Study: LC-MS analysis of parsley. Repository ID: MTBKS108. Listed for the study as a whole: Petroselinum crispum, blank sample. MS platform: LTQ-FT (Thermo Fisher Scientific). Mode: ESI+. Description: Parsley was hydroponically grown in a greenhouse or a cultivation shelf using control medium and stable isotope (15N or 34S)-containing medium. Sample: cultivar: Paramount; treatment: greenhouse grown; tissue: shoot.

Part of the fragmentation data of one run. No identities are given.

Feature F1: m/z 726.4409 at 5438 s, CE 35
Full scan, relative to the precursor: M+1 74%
295.180:12 307.346:7 394.248:10 443.329:7 461.436:11 474.497:7 479.288:10 492.205:10 498.122:9 501.233:7 511.391:13 529.376:100 547.549:15 594.297:7 597.794:16 623.840:12 665.534:9 666.379:11 673.940:8 695.439:11 708.381:33 709.266:13

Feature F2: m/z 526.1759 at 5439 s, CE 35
207.090:27 274.253:13 308.180:26 314.985:17 338.262:13 348.998:13 351.145:20 354.288:21 375.319:15 393.348:14 410.135:15 417.301:12 435.968:48 452.536:22 455.346:19 458.909:12 466.470:25 467.468:25 468.356:25 507.484:54 508.371:100 509.376:24

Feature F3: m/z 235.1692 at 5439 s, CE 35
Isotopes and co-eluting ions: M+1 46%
94.982:5 119.010:8 121.001:19 125.047:10 133.099:7 137.024:6 140.988:5 147.138:5 151.005:7 157.035:4 161.058:5 165.036:7 175.034:30 177.137:4 179.091:62 189.081:89 193.128:7 199.234:6 207.169:11 217.182:100

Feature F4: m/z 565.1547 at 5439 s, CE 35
271.110:100 433.088:47

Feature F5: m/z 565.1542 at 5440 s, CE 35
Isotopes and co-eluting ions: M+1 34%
271.134:100 433.015:42

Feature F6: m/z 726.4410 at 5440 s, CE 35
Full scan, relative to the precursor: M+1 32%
297.171:7 335.276:5 379.232:4 437.005:5 455.411:6 461.035:17 471.214:4 479.457:6 501.550:9 511.557:15 529.388:100 559.061:5 597.674:4 638.919:5 649.165:9 660.312:8 708.029:12 708.713:4

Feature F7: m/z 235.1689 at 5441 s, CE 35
109.132:4 119.110:12 120.945:21 125.064:9 133.011:11 135.036:4 136.986:13 140.983:8 147.094:10 151.075:4 160.987:7 164.923:5 175.165:37 177.133:6 179.120:42 189.091:84 192.982:9 199.229:8 207.122:7 217.163:100

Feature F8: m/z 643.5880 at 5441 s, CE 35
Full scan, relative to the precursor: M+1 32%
231.207:29 253.069:48 271.167:25 304.989:26 350.337:27 356.078:68 373.044:25 463.349:41 467.491:47 469.121:30 473.098:28 497.555:27 509.206:51 516.192:29 527.527:38 569.260:69 573.374:33 582.935:24 597.349:43 599.332:81 608.399:55 625.403:100

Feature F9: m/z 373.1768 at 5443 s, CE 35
121.121:15 132.098:10 151.174:15 169.033:19 209.082:10 216.081:12 246.900:9 249.239:10 273.068:11 285.159:12 295.228:14 299.239:18 309.133:9 315.062:17 327.279:12 329.336:13 331.040:17 337.310:28 341.285:13 354.417:45 355.314:100 357.147:14

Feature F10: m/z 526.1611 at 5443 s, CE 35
261.327:64 294.299:17 302.160:25 325.106:31 351.319:21 353.363:29 406.401:33 412.160:19 437.501:27 451.302:33 452.088:19 468.387:18 469.496:30 480.156:20 481.440:24 482.263:47 490.250:36 495.029:29 495.790:37 507.116:25 508.391:100 509.486:38

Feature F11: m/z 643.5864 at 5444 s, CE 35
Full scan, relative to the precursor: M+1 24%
219.092:15 245.185:23 279.279:14 391.460:15 415.103:18 421.332:20 424.299:16 429.201:40 485.108:15 511.398:50 513.187:20 522.100:19 542.708:19 543.411:21 555.741:25 577.723:29 583.695:38 599.491:18 607.242:39 608.602:33 611.469:19 625.361:100

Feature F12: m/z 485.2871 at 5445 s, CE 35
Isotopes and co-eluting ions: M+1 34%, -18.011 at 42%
178.874:6 255.030:21 265.939:6 281.336:6 295.309:15 297.068:16 298.342:5 299.348:13 315.068:7 337.265:8 353.306:13 355.251:5 379.187:6 381.297:6 383.127:11 387.201:11 393.059:5 407.171:12 425.313:16 439.255:18 453.765:17 467.150:100

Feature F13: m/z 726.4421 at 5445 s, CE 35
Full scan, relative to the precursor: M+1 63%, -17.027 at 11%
219.221:15 239.276:15 307.327:22 308.255:13 366.885:15 369.248:20 465.257:21 512.602:13 529.452:14 530.439:100 548.315:18 560.144:23 565.385:12 573.485:12 580.785:12 597.232:14 606.594:12 667.424:20 679.596:13 697.459:12 708.349:28 709.420:24

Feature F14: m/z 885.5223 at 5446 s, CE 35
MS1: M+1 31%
270.733:39 333.394:65 425.209:57 477.523:34 505.326:56 524.985:38 600.951:40 606.923:41 614.649:42 679.472:34 741.766:39 753.451:59 755.561:36 771.274:100 783.662:72 784.991:47 788.564:39 822.466:69 827.745:73 840.375:53 849.248:40 855.312:86

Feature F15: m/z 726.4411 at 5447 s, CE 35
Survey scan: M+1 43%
223.055:23 271.238:31 297.014:34 449.543:58 462.348:27 475.074:26 529.478:80 530.517:81 548.339:100 549.287:29 598.794:32 606.482:29 609.556:44 639.443:66 648.299:33 669.896:25 671.517:27 674.548:41 685.691:47 691.484:44 692.258:24 709.074:92

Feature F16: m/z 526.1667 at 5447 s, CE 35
224.190:16 265.170:16 331.109:13 332.034:17 349.285:27 357.434:22 369.291:17 391.301:17 405.280:20 409.500:17 423.476:16 465.323:31 468.285:18 471.440:18 479.389:32 482.048:14 484.303:20 490.269:15 504.004:29 507.607:100 508.576:90 509.307:21

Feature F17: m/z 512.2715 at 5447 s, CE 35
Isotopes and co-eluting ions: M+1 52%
191.106:12 221.156:19 247.082:19 275.065:13 286.252:19 302.259:15 310.026:25 360.336:13 363.425:23 370.211:14 420.696:33 424.348:38 437.427:33 440.132:23 449.800:14 475.494:13 480.488:21 485.013:13 493.423:13 494.234:100 495.376:45 497.485:15

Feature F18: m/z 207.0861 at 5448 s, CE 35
88.950:6 119.055:6 128.969:10 133.082:19 145.071:10 146.990:12 149.021:11 151.051:28 175.983:7 189.058:100

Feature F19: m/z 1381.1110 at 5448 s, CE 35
1381.363:100

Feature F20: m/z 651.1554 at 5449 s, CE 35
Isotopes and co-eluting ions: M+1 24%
271.029:100 433.138:5 519.175:64 565.119:6

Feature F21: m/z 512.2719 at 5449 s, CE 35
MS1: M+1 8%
238.260:18 241.157:17 253.215:13 292.793:40 322.699:15 330.185:13 342.306:17 346.208:19 362.238:14 392.411:23 394.117:18 398.397:17 414.169:21 420.144:23 422.180:16 424.163:23 440.175:18 454.020:12 466.000:32 477.200:22 480.942:23 495.447:100

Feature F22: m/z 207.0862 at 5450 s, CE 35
89.019:5 119.030:6 121.083:4 128.916:7 133.005:16 145.072:8 146.893:10 149.153:11 150.964:28 166.000:4 176.059:7 189.043:100

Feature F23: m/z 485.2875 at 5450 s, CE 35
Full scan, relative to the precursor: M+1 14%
167.088:21 181.081:26 239.091:45 271.077:30 279.098:18 283.239:23 293.188:28 325.257:26 335.412:30 367.200:29 369.328:25 417.364:24 435.715:25 436.527:18 443.923:50 449.264:61 453.229:22 462.427:28 467.148:100 468.072:55 469.298:28 471.020:19

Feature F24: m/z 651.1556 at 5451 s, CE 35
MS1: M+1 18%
271.104:100 433.032:5 519.153:63 565.181:5

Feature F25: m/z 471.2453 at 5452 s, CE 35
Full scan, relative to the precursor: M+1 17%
176.904:6 217.929:39 220.121:4 289.769:6 361.212:6 384.109:5 430.093:100 446.744:7 447.669:8 453.416:9

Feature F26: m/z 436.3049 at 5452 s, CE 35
164.032:9 169.182:12 196.186:9 232.288:10 248.264:12 263.182:7 275.254:14 289.868:10 292.175:8 335.406:9 336.271:9 342.381:9 350.259:10 378.187:47 382.358:14 390.328:11 395.128:8 397.366:12 400.873:40 418.330:100 419.135:24 421.007:25

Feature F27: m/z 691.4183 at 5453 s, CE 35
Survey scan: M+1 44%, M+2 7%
257.130:14 357.186:100 511.350:7 529.426:16 673.514:13

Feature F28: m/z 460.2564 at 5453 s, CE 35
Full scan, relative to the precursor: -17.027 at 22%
147.104:10 250.897:13 278.068:23 286.285:18 288.114:10 301.369:10 315.221:10 330.084:16 361.140:14 368.769:11 382.424:14 386.334:11 390.911:17 396.318:10 400.247:26 411.126:17 414.352:47 415.474:11 425.086:46 442.258:100 443.315:69 445.231:12

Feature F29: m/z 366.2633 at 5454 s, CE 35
115.014:4 165.196:4 194.167:8 212.209:4 216.231:7 217.093:10 235.142:36 241.062:4 266.291:6 290.144:5 306.085:6 307.344:4 312.211:6 320.289:9 322.285:4 325.172:12 338.142:8 339.091:5 347.720:18 348.419:100 349.407:12 351.260:5

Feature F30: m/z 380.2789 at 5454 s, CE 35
189.183:53 205.936:17 206.998:44 217.165:35 233.246:23 235.102:74 240.169:37 248.132:27 253.928:18 258.093:21 264.245:20 266.294:20 274.127:19 280.053:55 281.318:26 282.090:47 292.304:24 296.337:22 306.215:36 320.386:18 362.389:100 363.288:18

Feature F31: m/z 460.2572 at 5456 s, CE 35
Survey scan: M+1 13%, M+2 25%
148.947:12 201.084:14 287.305:15 294.707:26 296.220:24 302.274:12 319.958:15 346.370:26 357.256:12 383.735:10 397.446:10 403.338:17 408.287:14 411.230:29 414.268:23 416.230:13 425.238:39 430.512:14 442.438:100 443.315:45 449.448:15 451.173:18

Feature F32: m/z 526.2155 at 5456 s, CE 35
201.913:9 233.019:9 269.944:11 282.939:9 296.001:11 321.061:20 345.037:12 351.189:10 363.253:27 398.414:15 405.294:10 433.366:11 435.411:11 452.443:15 465.685:22 480.484:10 485.316:15 489.453:10 491.389:15 495.216:24 508.509:100 509.380:18

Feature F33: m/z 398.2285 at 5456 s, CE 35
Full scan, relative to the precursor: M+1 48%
122.975:9 141.090:8 166.951:10 181.013:7 191.073:10 195.078:9 236.245:8 251.296:15 255.026:18 285.134:14 312.254:14 320.208:20 332.087:13 338.131:14 349.110:21 352.207:29 353.919:15 362.317:10 363.278:9 367.407:27 380.159:100 381.190:38

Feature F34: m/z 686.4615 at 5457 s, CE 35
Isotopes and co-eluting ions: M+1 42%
262.910:16 306.735:18 336.092:18 342.165:17 379.323:15 384.386:17 391.335:15 400.441:32 420.289:21 424.710:24 461.386:18 476.354:19 512.820:32 515.661:23 594.508:45 602.471:17 613.635:16 624.489:25 626.345:100 636.340:24 667.972:23 668.973:20

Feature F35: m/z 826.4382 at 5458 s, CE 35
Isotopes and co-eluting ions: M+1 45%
632.402:9 646.325:15 664.232:100

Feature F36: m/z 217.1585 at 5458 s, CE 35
117.041:5 118.962:32 121.047:12 131.089:9 133.047:18 143.051:10 145.143:24 146.994:28 157.000:94 159.105:33 161.011:49 171.108:20 173.137:39 175.024:97 189.137:37 199.172:100 202.057:14

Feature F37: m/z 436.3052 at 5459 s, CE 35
180.103:22 215.088:16 263.986:13 278.154:12 293.257:15 344.349:12 347.199:11 350.109:26 374.245:16 377.317:22 378.318:44 379.206:14 391.411:32 394.281:16 395.164:18 400.379:63 401.112:11 404.342:14 405.747:17 417.732:34 418.458:100 419.329:36

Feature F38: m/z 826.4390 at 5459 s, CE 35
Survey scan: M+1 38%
632.495:12 646.298:13 664.215:100

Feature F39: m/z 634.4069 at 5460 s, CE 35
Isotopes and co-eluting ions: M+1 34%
313.373:19 407.413:9 493.343:100 591.157:17 616.458:72

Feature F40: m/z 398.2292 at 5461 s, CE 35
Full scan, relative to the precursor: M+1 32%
153.129:16 159.102:14 194.056:11 195.160:12 232.943:11 235.233:13 254.217:10 256.281:10 258.131:10 260.003:21 296.122:11 301.134:17 309.386:12 313.030:13 324.203:29 336.329:34 365.722:14 366.347:10 367.091:34 368.352:9 380.246:100 381.237:28

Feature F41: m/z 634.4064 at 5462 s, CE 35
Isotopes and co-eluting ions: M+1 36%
313.361:18 407.382:4 493.371:100 591.275:13 615.919:5 616.555:49

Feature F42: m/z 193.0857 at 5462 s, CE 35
106.944:5 134.933:25 160.972:20 163.001:54 165.096:100

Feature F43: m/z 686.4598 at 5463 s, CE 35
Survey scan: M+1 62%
309.374:33 353.280:25 356.281:26 460.469:22 524.320:42 525.288:35 532.238:27 553.192:48 554.404:34 556.153:60 574.892:27 588.616:21 624.662:65 625.910:54 629.360:26 633.114:34 647.656:34 650.200:51 651.358:57 656.023:45 668.235:100 670.023:86

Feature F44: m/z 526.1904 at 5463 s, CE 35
272.973:20 323.290:19 327.166:14 333.142:30 353.228:11 355.755:10 362.017:14 411.125:12 425.892:22 426.651:13 437.835:23 458.940:17 462.319:10 466.345:19 470.726:22 476.258:16 490.316:19 491.848:14 495.517:12 507.139:49 508.253:100 509.335:40

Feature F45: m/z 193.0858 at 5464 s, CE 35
106.947:5 134.961:24 161.063:20 163.008:53 164.946:100

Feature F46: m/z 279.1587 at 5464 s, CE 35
123.958:9 136.831:11 149.074:10 163.061:9 167.044:10 180.987:6 187.086:10 191.135:16 193.099:15 195.043:83 200.922:10 203.221:11 206.950:8 219.077:12 220.976:32 223.176:8 235.029:37 237.207:11 251.158:14 252.910:7 261.205:100 263.087:11

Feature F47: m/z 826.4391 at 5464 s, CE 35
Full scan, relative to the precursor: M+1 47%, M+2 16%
633.313:21 647.477:18 664.525:30 665.289:100

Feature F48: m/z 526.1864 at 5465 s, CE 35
188.775:24 237.163:33 296.371:23 297.138:22 298.142:31 340.275:30 341.411:52 352.805:57 358.176:49 362.143:35 365.747:19 379.383:20 389.661:26 422.902:35 434.952:54 451.437:27 467.242:32 475.499:35 490.550:46 507.317:100 508.808:76 524.181:18

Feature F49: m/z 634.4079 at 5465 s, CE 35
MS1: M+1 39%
282.298:5 283.268:7 313.332:9 314.263:12 379.081:5 408.348:7 493.571:18 494.472:100 591.255:4 592.328:12 617.440:90

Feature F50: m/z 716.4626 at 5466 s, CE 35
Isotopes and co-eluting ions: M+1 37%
487.358:16 519.333:26 595.117:16 663.414:36 680.400:5 681.129:13 699.305:100

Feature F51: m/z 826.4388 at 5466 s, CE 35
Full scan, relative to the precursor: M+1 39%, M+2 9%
633.354:7 646.706:5 647.386:17 664.144:14 665.321:100

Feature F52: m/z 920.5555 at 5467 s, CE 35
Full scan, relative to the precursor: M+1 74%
397.283:41 588.279:86 589.232:21 616.303:37 642.408:47 655.287:24 664.381:39 668.376:32 671.125:25 673.678:51 679.067:29 703.560:18 706.250:30 718.337:47 830.343:100 832.542:46 842.602:54 846.544:27 860.391:41 880.587:25 881.587:64 902.515:26

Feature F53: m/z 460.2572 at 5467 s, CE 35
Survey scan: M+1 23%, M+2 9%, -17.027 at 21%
145.141:10 191.158:15 193.110:51 207.128:27 208.808:15 237.170:12 255.073:33 257.226:16 269.208:28 278.038:13 313.020:14 347.239:14 369.299:50 373.243:32 387.400:18 399.180:11 401.406:29 403.344:29 419.230:15 425.330:12 443.298:100 452.326:10

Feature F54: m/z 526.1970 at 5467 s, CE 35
288.867:37 294.208:76 294.857:50 308.250:52 326.819:49 340.802:79 353.931:45 417.364:43 423.395:36 426.310:78 437.279:41 438.330:34 448.411:33 449.225:42 454.419:42 455.969:94 465.369:64 466.352:52 495.131:38 507.070:100 508.471:66 509.386:88

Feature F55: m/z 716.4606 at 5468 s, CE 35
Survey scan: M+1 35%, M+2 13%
417.341:4 469.434:5 487.323:17 519.322:23 594.697:4 595.317:11 663.401:38 680.858:20 698.017:7 699.236:100

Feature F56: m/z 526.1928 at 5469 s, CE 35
190.144:17 266.052:18 267.137:24 285.142:21 294.760:18 337.292:25 353.260:36 355.376:15 391.295:27 395.162:41 429.042:61 435.323:24 451.372:20 452.371:24 465.153:33 468.268:15 477.046:17 479.508:36 483.369:19 507.536:100 508.407:85 509.451:39

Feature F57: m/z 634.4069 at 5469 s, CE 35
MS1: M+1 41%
282.318:6 283.326:10 313.341:11 314.316:18 408.365:14 493.670:25 494.495:100 592.334:15 616.661:8 617.467:71

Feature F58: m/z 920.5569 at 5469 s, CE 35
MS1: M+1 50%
443.914:17 511.762:27 522.452:25 529.566:66 533.147:30 561.402:28 602.109:20 612.058:27 673.536:53 684.454:19 705.533:60 723.148:23 732.034:100 776.008:43 790.326:33 830.980:43 840.403:23 874.580:98 876.672:64 883.818:29 888.221:19 902.814:19

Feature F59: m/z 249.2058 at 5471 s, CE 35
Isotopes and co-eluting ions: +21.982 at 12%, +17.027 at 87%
114.878:25 116.895:8 172.961:100 193.169:39 231.099:12

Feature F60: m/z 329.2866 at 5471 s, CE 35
152.971:4 157.158:5 183.109:7 197.113:5 250.919:9 252.943:21 255.126:13 283.298:10 293.346:11 297.208:9 301.134:4 311.322:100

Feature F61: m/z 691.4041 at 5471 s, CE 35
357.184:44 377.235:5 387.309:4 441.427:7 461.424:10 473.424:5 501.443:8 511.341:15 529.342:100 531.527:4 543.674:5 547.473:9 553.221:9 569.509:6 601.378:6 609.549:5 615.334:4 633.240:6 637.411:4 655.402:17 672.621:13 673.474:53

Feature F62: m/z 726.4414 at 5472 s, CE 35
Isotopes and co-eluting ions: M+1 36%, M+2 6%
297.213:9 307.181:5 419.504:5 437.525:5 461.486:9 493.375:4 501.283:8 511.341:25 529.338:100 547.252:9 595.382:4 597.593:5 665.257:5 673.322:16 691.079:18 708.479:14

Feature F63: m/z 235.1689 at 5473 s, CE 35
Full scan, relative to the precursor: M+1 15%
106.952:5 119.000:6 121.050:20 125.016:12 133.098:10 137.053:11 140.988:8 147.109:8 151.014:8 161.087:8 165.029:7 175.113:34 179.096:100 189.148:68 193.096:5 199.187:6 207.190:8 217.110:88
